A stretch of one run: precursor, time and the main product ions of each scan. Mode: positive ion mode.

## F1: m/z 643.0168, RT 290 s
MZ        Abundance
===================
133.0806  100
89.0568   84
525.2669  40
177.1056  40
569.2939  40
481.2421  35
613.3158  28
393.1931  23
437.2185  22
349.1676  15

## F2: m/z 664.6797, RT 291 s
MZ        Abundance
===================
664.6746  100
662.6685  63
133.0810  61
663.0013  60
89.0569   45
525.2695  39
569.2941  38
481.2457  35
613.3192  31
437.2203  25

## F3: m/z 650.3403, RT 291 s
MZ        Abundance
===================
650.3338  100
648.3291  71
647.9944  61
133.0817  55
89.0571   36
525.2704  35
569.2932  31
648.6619  31
177.1062  30
481.2464  28

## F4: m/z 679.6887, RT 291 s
MZ        Abundance
===================
679.6848  100
677.3450  58
677.6797  58
133.0813  47
678.0131  34
569.2947  30
89.0573   29
525.2708  28
613.3187  27
481.2452  23

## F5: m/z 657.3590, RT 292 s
MZ        Abundance
===================
133.0809  100
89.0571   94
569.2924  53
525.2709  52
177.1067  47
481.2455  43
613.3193  40
437.2203  29
393.1935  28
523.1497  27

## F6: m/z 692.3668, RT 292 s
MZ        Abundance
===================
133.0815  100
89.0571   81
569.2952  80
525.2685  65
481.2448  54
613.3191  52
177.1054  48
437.2199  46
657.3441  40
393.1981  31

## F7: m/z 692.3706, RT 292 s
MZ        Abundance
===================
133.0820  100
89.0575   75
525.2694  69
569.2970  67
481.2469  64
613.3231  57
437.2213  43
657.3470  37
177.1063  34
393.1985  33

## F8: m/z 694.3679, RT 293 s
MZ        Abundance
===================
694.3627  100
133.0820  75
692.3558  70
692.0237  68
89.0572   56
525.2739  52
569.2982  50
481.2465  44
613.3240  36
437.2219  30

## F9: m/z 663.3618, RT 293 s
MZ        Abundance
===================
133.0816  100
89.0576   72
525.2721  52
569.2968  49
481.2469  48
613.3197  43
437.2234  40
177.1067  35
393.1972  32
657.3435  23

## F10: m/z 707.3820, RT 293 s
MZ        Abundance
===================
133.0818  100
89.0574   83
525.2714  77
569.2979  77
481.2457  64
705.8669  61
613.3213  59
657.3439  44
437.2232  43
177.1066  42

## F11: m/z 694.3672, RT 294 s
MZ        Abundance
===================
133.0815  100
694.3651  83
89.0578   80
569.2974  53
692.3548  50
525.2748  50
613.3250  47
692.0251  45
177.1077  44
437.2241  38

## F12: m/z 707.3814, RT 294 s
MZ        Abundance
===================
133.0820  100
89.0580   69
525.2747  62
569.3009  60
613.3211  54
481.2487  48
707.3721  47
177.1065  45
437.2260  43
705.8690  39

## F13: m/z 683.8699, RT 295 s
MZ        Abundance
===================
133.0821  100
89.0579   75
177.1075  45
525.2712  38
569.2969  36
481.2472  34
613.3240  29
437.2234  28
393.2024  24
349.1742  20

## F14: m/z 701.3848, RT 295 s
MZ        Abundance
===================
133.0816  100
89.0574   84
525.2734  46
569.2942  45
613.3229  37
177.1069  34
393.1975  32
437.2220  31
481.2481  30
657.3470  24

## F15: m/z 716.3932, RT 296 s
MZ        Abundance
===================
133.0818  100
89.0579   76
481.2514  42
437.2234  40
569.2978  39
177.1073  38
525.2709  37
613.3231  33
713.3625  24
657.3485  24

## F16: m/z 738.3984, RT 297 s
MZ        Abundance
===================
133.0822  100
89.0581   75
738.3904  63
613.3248  52
569.2969  49
525.2758  45
177.1080  42
736.3833  42
437.2244  40
481.2531  37

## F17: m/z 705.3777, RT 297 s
MZ        Abundance
===================
133.0819  100
89.0575   65
525.2717  48
177.1080  35
481.2498  35
569.2991  33
613.3231  26
437.2247  23
87.0410   20
657.3447  19

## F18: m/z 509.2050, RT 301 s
MZ        Abundance
===================
411.2388  100
412.2423  29
429.2495  28
430.2535  7
413.2473  5

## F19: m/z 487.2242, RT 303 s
MZ        Abundance
===================
371.2487  100
353.2388  32
372.2516  25
367.1702  13
354.2394  12
349.1588  11
428.8389  9
145.0969  8
410.8326  6
369.1843  6

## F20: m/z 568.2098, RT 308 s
MZ        Abundance
===================
527.1841  100
429.2196  44
411.2098  40
447.2289  36
528.1880  27
545.1949  27
509.1732  20
393.1978  18
430.2222  12
412.2126  12

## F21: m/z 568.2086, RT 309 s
MZ        Abundance
===================
527.1851  100
429.2191  43
411.2100  40
447.2297  39
528.1873  29
509.1751  24
545.1932  24
393.2005  20
491.1640  12
430.2234  11

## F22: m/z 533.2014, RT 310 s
MZ        Abundance
===================
142.9346  100
417.2263  23
533.2009  16
413.2549  11
435.2336  11
483.2518  7
415.2293  5
418.2251  5
355.2517  5
447.2310  5

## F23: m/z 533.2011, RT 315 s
MZ        Abundance
===================
142.9350  100
461.2095  37
443.1993  32
417.2282  30
533.2017  26
483.2491  24
444.2042  19
465.2415  16
435.2347  13
462.2106  12

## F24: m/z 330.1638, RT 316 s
MZ        Abundance
===================
225.1236  100
208.1634  32
226.1264  16
139.0179  13
209.1671  12
270.1472  8
127.0160  8
81.0682   7
141.1229  7
330.1655  7

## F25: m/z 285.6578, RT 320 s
MZ        Abundance
===================
215.1137  100
224.1188  92
206.1091  69
197.1030  29
159.1132  24
233.1245  24
105.0672  19
191.1007  17
178.0943  16
95.0836   15

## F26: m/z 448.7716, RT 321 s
MZ        Abundance
===================
447.2321  100
447.2695  52
355.2533  50
429.2199  46
411.2077  33
159.1124  25
356.2592  18
430.2226  16
337.2453  12
147.1135  12

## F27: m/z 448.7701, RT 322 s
MZ        Abundance
===================
447.2303  100
355.2539  60
429.2218  57
445.2138  52
411.2102  44
159.1123  36
337.2450  23
446.2221  20
427.2036  18
147.1143  16

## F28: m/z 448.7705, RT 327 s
MZ        Abundance
===================
447.2292  100
429.2195  59
355.2534  26
159.1121  15
430.2242  15
411.2102  14
445.2146  11
161.1283  8
133.0974  6
427.2036  6

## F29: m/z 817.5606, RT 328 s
MZ        Abundance
===================
355.2536  100
373.2637  87
356.2568  28
391.2737  28
374.2669  24
337.2435  14
392.2769  8
159.1128  7
353.2374  5
338.2463  4

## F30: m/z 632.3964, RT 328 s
MZ        Abundance
===================
632.3961  100
447.2293  29
355.2535  23
429.2190  14
465.2400  8
356.2569  8
373.2635  7
448.2345  7
337.2434  5
437.2623  5

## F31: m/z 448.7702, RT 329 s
MZ        Abundance
===================
447.2295  100
429.2196  52
355.2533  32
411.2101  18
430.2245  15
159.1127  14
445.2128  11
356.2577  8
133.0982  7
161.1269  7

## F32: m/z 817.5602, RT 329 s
MZ        Abundance
===================
355.2537  100
373.2639  78
356.2565  26
391.2740  25
374.2668  22
337.2436  14
353.2376  9
159.1127  6
392.2762  6
371.2463  4

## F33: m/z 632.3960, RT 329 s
MZ        Abundance
===================
632.3964  100
355.2533  39
447.2293  33
356.2569  14
373.2636  14
429.2166  13
465.2436  11
448.2309  10
445.2166  8
463.2247  7

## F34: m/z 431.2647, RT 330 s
MZ        Abundance
===================
431.2649  100
429.2501  68
159.1135  7
93.0673   6
107.0817  5
177.1249  5
429.1856  5
355.2591  4
147.1128  4
121.0987  4

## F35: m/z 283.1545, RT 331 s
MZ        Abundance
===================
224.1192  100
215.1137  96
206.1091  79
197.1023  30
161.1288  21
95.0831   21
196.0927  19
233.1236  18
187.0842  18
159.1127  18

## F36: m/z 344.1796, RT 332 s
MZ        Abundance
===================
239.1400  100
222.1784  43
240.1894  17
139.0176  12
240.1446  12
155.1395  10
223.1619  9
280.1662  8
344.1818  8
95.0834   7

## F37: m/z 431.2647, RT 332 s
MZ        Abundance
===================
431.2602  100
429.2484  74
145.0924  6
133.0959  5
411.2790  5

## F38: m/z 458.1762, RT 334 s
MZ        Abundance
===================
335.1813  100
317.1714  48
336.1817  26
353.1926  23
333.1432  14
351.1510  9
354.1929  8
318.1756  7
319.1776  4

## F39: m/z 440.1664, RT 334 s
MZ        Abundance
===================
335.1806  100
317.1708  61
353.1903  30
336.1829  21
318.1736  15
265.1050  5
354.1918  5
247.0938  4
337.1880  3
333.1628  2

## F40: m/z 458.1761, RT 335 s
MZ        Abundance
===================
335.1805  100
317.1703  51
353.1906  34
336.1843  22
333.1415  15
351.1541  11
318.1660  7
352.1564  6
429.2207  6
353.1566  5

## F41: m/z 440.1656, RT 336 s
MZ        Abundance
===================
335.1805  100
317.1704  57
353.1910  31
336.1834  19
318.1737  12
354.1927  5
265.1021  4
337.1871  3
300.1412  3
95.0834   2

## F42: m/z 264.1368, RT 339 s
MZ        Abundance
===================
223.1105  100
214.1073  53
205.1013  42
195.0991  38
232.1153  37
186.0920  30
204.1034  24
224.1168  23
180.0723  21
215.1106  20

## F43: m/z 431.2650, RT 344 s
MZ        Abundance
===================
431.2652  100
429.2489  11
355.2546  10
356.2564  4
411.2109  4
159.1127  3
145.0964  2
393.1918  2
412.2102  2
161.1283  2

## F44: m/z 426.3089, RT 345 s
MZ        Abundance
===================
355.2526  100
356.2568  38
261.1787  12
353.2377  12
159.1128  11
355.2148  10
321.1942  10
335.2252  10
371.2542  10
245.1469  9

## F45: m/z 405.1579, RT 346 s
MZ        Abundance
===================
323.1871  100
341.1967  58
405.1547  18
125.9334  14
342.2023  14
324.1884  13
126.9412  11
325.1961  8
353.2354  7
147.1164  6

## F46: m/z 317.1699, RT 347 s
MZ        Abundance
===================
317.1713  100
128.9824  18
110.9740  18
190.0469  11
97.9651   11
277.1006  11
245.0755  8
115.9761  7
146.9930  7
263.0887  7

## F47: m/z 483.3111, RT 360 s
MZ        Abundance
===================
335.1815  100
317.1709  57
353.1915  35
336.1854  22
318.1748  12
354.1903  6
337.1891  3
95.0835   2

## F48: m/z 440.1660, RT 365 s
MZ        Abundance
===================
335.1817  100
317.1719  43
353.1897  34
336.1849  30
318.1772  18
354.1929  13
337.1915  3
161.1316  3

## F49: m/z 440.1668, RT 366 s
MZ        Abundance
===================
335.1815  100
317.1710  77
353.1913  37
336.1843  28
354.1948  11
318.1731  11
337.1860  5
360.8483  4
133.0966  3

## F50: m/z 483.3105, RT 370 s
MZ        Abundance
===================
335.1815  100
317.1712  45
353.1924  36
336.1837  18
318.1719  11
354.1905  6
203.0477  3
481.2575  3
319.1822  3
337.1853  2

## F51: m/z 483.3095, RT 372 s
MZ        Abundance
===================
335.1803  100
317.1710  51
353.1905  39
336.1836  20
318.1743  9
354.1973  8
337.1838  2
188.0704  2
171.0963  2
149.0915  2

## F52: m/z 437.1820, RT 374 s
MZ        Abundance
===================
437.1826  100
335.1805  22
317.1702  13
353.1877  6
336.1727  2

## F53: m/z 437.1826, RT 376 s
MZ        Abundance
===================
437.1826  100
335.1796  17
317.1736  11
353.1883  7
336.1838  3
389.1147  2

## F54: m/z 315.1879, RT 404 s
MZ        Abundance
===================
187.1072  100
199.1064  20
213.1223  18
171.0764  13
315.1887  12
147.0772  11
188.1106  11
131.0823  9
227.1393  9
157.0603  7

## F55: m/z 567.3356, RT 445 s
MZ        Abundance
===================
567.3337  100
309.2739  36
565.3161  10
564.3260  9
133.0818  7
565.3568  7

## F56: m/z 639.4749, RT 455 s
MZ        Abundance
===================
357.2240  100
339.2141  95
639.4749  24
321.2028  24
358.2283  23
340.2160  22
375.2337  22
322.2078  5
376.2358  5
165.0862  3

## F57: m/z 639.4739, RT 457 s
MZ        Abundance
===================
357.2251  100
339.2134  93
639.4751  30
340.2168  23
358.2265  22
321.2037  21
375.2329  20
376.2407  6
537.9291  6
307.2614  4

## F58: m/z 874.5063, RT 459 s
MZ        Abundance
===================
874.5049  100
307.2575  44
871.4924  25
872.0007  21
133.0813  13
872.5125  12
177.1089  12
308.2610  10
872.9977  8
89.0578   7

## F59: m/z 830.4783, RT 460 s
MZ        Abundance
===================
830.4769  100
307.2570  45
827.9677  28
827.4771  18
828.4824  15
133.0846  10
89.0582   9
177.1082  9
308.2564  8
828.9757  7

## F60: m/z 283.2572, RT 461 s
MZ        Abundance
===================
281.2414  100
93.0687   10
95.0840   10
135.1133  8
83.0824   8
149.1268  8
107.0826  7
242.2436  6
97.0995   6
139.1078  5

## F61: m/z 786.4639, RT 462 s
MZ        Abundance
===================
786.4555  100
307.2547  36
783.4426  27
783.9456  21
784.4462  12
308.2603  11
133.0838  10
89.0586   8
349.1809  8
269.2446  6

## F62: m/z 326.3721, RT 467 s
MZ        Abundance
===================
326.3722  100
186.2182  31
187.2200  5

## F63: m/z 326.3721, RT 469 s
MZ        Abundance
===================
326.3725  100
186.2184  25
187.2202  2

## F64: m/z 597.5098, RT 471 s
MZ        Abundance
===================
115.0845  100
597.5085  55
337.2763  42
116.0685  32
355.2868  31
338.2659  25
319.2667  17
223.1989  13
357.3021  13
309.2758  11

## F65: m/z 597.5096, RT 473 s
MZ        Abundance
===================
115.0843  100
597.5116  50
337.2783  41
355.2908  39
116.0682  16
338.2691  16
223.1988  15
365.3165  12
373.3003  12
356.2859  11

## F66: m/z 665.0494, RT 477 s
MZ        Abundance
===================
663.4520  100
665.0541  21
309.2743  14
663.0453  7
133.0831  6
662.7189  6
569.2961  5
283.2586  4
89.0577   4
265.2432  4

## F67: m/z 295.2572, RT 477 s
MZ        Abundance
===================
295.2585  100
279.2271  17
111.0418  8
280.2279  3
293.2474  3
81.0693   2
113.0580  2
158.9280  2

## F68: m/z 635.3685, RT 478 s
MZ        Abundance
===================
633.3716  100
635.3685  37
309.2751  24
310.2799  12
633.6928  10
89.0581   9
632.4403  9
632.3627  8
632.8746  5
569.3079  5

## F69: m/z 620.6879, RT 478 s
MZ        Abundance
===================
539.9948  100
558.0046  48
477.9799  46
620.6905  23
475.9861  19
455.9785  18
415.9635  16
309.2677  16
540.9982  16
393.9636  14

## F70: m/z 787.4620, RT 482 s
MZ        Abundance
===================
787.4614  100
309.2724  44
784.4501  21
784.9552  20
785.4519  11
310.2767  10
133.0848  9
525.5007  5
481.2529  5
524.5105  5

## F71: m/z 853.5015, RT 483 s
MZ        Abundance
===================
853.4982  100
309.2730  59
850.4888  23
850.9986  20
310.2733  14
851.4938  13
89.0590   9
133.0835  9
393.2036  4
177.1066  4

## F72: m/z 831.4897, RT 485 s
MZ        Abundance
===================
831.4848  100
309.2724  65
828.4789  17
828.9823  16
310.2764  14
652.6055  12
133.0822  11
829.4633  9
177.1062  8
554.2299  8

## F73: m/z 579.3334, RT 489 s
MZ        Abundance
===================
579.3351  100
307.2563  15
576.3203  7
576.4031  5
308.2641  4

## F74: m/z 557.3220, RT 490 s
MZ        Abundance
===================
557.3215  100
307.2599  18
554.3160  10
288.9129  6
87.0426   5
220.9311  5

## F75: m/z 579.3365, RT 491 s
MZ        Abundance
===================
579.3355  100
307.2578  13
89.0581   6
576.8241  5
142.9365  5
83.0854   5
576.3315  5

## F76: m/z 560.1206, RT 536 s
MZ        Abundance
===================
560.1236  100
558.3297  23
225.0565  22
301.2074  21
358.0607  16
227.0464  14

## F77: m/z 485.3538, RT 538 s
MZ        Abundance
===================
485.3519  100
483.3387  41
483.2567  6

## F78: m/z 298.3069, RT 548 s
MZ        Abundance
===================
298.3062  100
256.2599  53
257.2627  13
69.0729   4
116.1054  3

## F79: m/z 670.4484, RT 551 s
MZ        Abundance
===================
670.4473  100
117.0905  6
632.1546  5
264.2632  4

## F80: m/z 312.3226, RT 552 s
MZ        Abundance
===================
312.3229  100
88.0748   14
270.2742  2

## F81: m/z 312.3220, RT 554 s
MZ        Abundance
===================
312.3219  100
88.0745   12
310.3083  2

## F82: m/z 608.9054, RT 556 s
MZ        Abundance
===================
115.0854  100
369.3075  34
355.0657  25
351.2964  22
365.3105  19
352.2842  18
116.0686  16
387.3225  13
133.0973  12
357.3033  11

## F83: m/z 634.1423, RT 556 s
MZ        Abundance
===================
634.1437  100
358.0627  69
357.0651  58
356.0646  55
223.0617  37
224.0614  31
301.0565  31
287.0041  28
225.0581  27
355.0649  26

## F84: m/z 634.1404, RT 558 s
MZ        Abundance
===================
634.1447  100
358.0657  73
357.0624  72
225.0600  45
631.4309  39
224.0621  31
301.0585  27
356.0663  26
223.0629  25
137.0667  23

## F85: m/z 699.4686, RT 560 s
MZ        Abundance
===================
699.4728  100
184.0715  69
117.0890  6
355.0619  4
696.5067  4
389.2480  4

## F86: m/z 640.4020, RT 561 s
MZ        Abundance
===================
640.4028  100
87.0435   12
617.3970  10
637.4456  5
637.5022  5
145.0840  4
617.8901  4
264.2707  3
283.2666  3
638.4960  3

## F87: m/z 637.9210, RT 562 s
MZ        Abundance
===================
87.0424   100
635.1458  50
617.3912  41
309.2801  34
617.8978  34
636.1324  33
635.3772  27

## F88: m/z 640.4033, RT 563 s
MZ        Abundance
===================
640.4033  100
617.3980  10
87.0399   8
311.2920  5
637.3868  4
637.4919  4
559.4105  4
637.4341  4

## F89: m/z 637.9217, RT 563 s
MZ        Abundance
===================
87.0427   100
617.4070  43
635.1467  41
634.4498  38
635.4103  36
636.1401  28
635.4507  25
634.5081  23

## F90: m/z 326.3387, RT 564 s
MZ        Abundance
===================
326.3390  100
284.2914  17
324.3223  12
233.8985  8
220.8705  6
243.8815  5
88.0752   5
285.2937  5
256.2653  5

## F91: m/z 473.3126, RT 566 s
MZ        Abundance
===================
361.1880  100
305.1260  53
362.1915  28
417.2506  25
249.0649  19
471.3268  10
306.1299  7
473.3106  6
418.2545  4
363.1957  3

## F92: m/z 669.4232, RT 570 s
MZ        Abundance
===================
669.4233  100
327.2224  19
609.4738  14
87.0431   13
610.4792  9
646.4088  6
587.4930  6
646.9271  6
328.2246  5
667.4508  3

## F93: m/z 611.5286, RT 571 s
MZ        Abundance
===================
327.2226  100
609.4754  48
115.0858  45
611.5298  24
328.2297  23
369.3056  18
351.2968  15
116.0694  14
352.2819  10
594.5778  6

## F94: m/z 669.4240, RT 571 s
MZ        Abundance
===================
669.4235  100
609.4774  33
327.2229  18
87.0428   12
610.4785  11
587.4974  10
646.4233  8
588.4974  4

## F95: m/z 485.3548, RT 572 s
MZ        Abundance
===================
485.3547  100
483.3345  2
361.1895  2

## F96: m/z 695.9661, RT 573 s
MZ        Abundance
===================
87.0431   100
327.2231  58
675.4423  51
675.9394  46
609.4741  42
203.1269  39
610.4803  30
676.4580  30
692.4608  26
552.5266  25

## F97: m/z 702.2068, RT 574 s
MZ        Abundance
===================
698.9473  100
355.0640  90
699.4453  57
184.0711  55
299.0587  37
698.4465  32
359.0255  32
223.0601  31
356.0674  30
429.0849  20

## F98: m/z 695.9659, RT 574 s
MZ        Abundance
===================
87.0424   100
675.4483  49
327.2210  44
693.4586  40
609.4741  40
203.1249  36
610.4760  34
692.4583  28
675.9576  27
552.5339  26

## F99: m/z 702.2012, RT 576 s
MZ        Abundance
===================
698.9448  100
184.0709  81
355.0659  46
699.4459  45
698.4456  31
223.0604  28
299.0552  24
356.0679  23
699.9412  22
359.0254  18

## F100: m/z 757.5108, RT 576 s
MZ        Abundance
===================
757.5099  100
587.4949  12
117.0879  6
148.0004  4
175.1319  4
502.2474  4
588.4954  4

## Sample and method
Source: Mus musculus
Mass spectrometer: maXis
Study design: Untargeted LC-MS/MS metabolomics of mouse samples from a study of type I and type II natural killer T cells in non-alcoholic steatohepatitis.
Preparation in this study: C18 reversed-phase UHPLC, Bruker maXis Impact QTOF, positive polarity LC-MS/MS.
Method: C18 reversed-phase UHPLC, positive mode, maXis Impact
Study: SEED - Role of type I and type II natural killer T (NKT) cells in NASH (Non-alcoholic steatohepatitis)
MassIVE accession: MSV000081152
